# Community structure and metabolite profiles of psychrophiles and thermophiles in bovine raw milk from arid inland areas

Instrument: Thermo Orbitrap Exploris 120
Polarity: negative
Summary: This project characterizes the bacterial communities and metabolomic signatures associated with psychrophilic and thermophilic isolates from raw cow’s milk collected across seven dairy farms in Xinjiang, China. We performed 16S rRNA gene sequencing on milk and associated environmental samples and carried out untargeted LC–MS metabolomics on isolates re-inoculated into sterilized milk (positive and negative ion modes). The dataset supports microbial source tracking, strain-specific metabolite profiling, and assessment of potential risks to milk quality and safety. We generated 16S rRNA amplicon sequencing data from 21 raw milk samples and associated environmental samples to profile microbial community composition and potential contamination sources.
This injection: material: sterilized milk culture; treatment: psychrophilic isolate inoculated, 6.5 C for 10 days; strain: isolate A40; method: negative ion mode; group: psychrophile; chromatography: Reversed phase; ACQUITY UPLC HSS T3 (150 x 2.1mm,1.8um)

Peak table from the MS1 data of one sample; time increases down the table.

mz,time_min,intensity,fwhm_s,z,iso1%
367.1230,5.79,1.4e5,3,1,25
525.1174,5.79,9.2e4,43,-,-
675.0363,5.79,6.1e4,3,-,-
697.3939,5.79,5.9e4,3,-,-
555.1048,5.79,5.7e4,3,-,-
303.1741,5.79,3.3e4,2,-,-
548.2996,5.79,3.0e4,2,-,-
464.1495,5.79,2.9e4,3,-,-
114.0565,5.79,2.6e4,21,-,-
382.9886,5.79,2.4e4,2,-,-
855.4254,5.80,1.3e5,3,1,43
565.0821,5.80,1.0e5,3,-,-
785.4769,5.80,7.4e4,2,1,49
137.0249,5.80,5.3e4,34,-,-
529.3178,5.80,3.6e4,10,-,-
348.0124,5.80,3.4e4,21,-,-
599.4747,5.80,2.5e4,2,-,-
876.5086,5.80,2.1e4,4,-,-
301.2394,5.80,1.7e4,3,-,-
118.9273,5.80,9.3e4,3,-,-
647.0420,5.80,7.3e4,3,-,-
642.4517,5.80,5.5e4,2,-,-
567.0788,5.80,4.2e4,3,-,-
155.9944,5.80,3.7e4,10,-,-
891.4030,5.80,3.4e4,3,-,-
821.5675,5.80,3.1e4,2,-,-
669.0876,5.80,2.7e4,4,-,-
115.9212,5.81,1.6e5,46,-,-
456.0294,5.81,7.2e4,31,-,-
475.2006,5.81,4.7e4,9,-,-
510.1033,5.81,2.3e4,3,-,-
676.0388,5.81,2.2e4,2,-,-
127.8978,5.81,1.9e4,3,-,-
132.9240,5.81,4.4e4,59,-,-
457.0261,5.82,1.1e5,35,-,-
583.0295,5.82,4.0e4,3,-,-
527.1154,5.82,3.3e4,25,-,-
465.0579,5.82,5.2e4,30,-,-
539.1290,5.82,4.5e4,3,-,-
891.1783,5.82,3.5e4,5,-,-
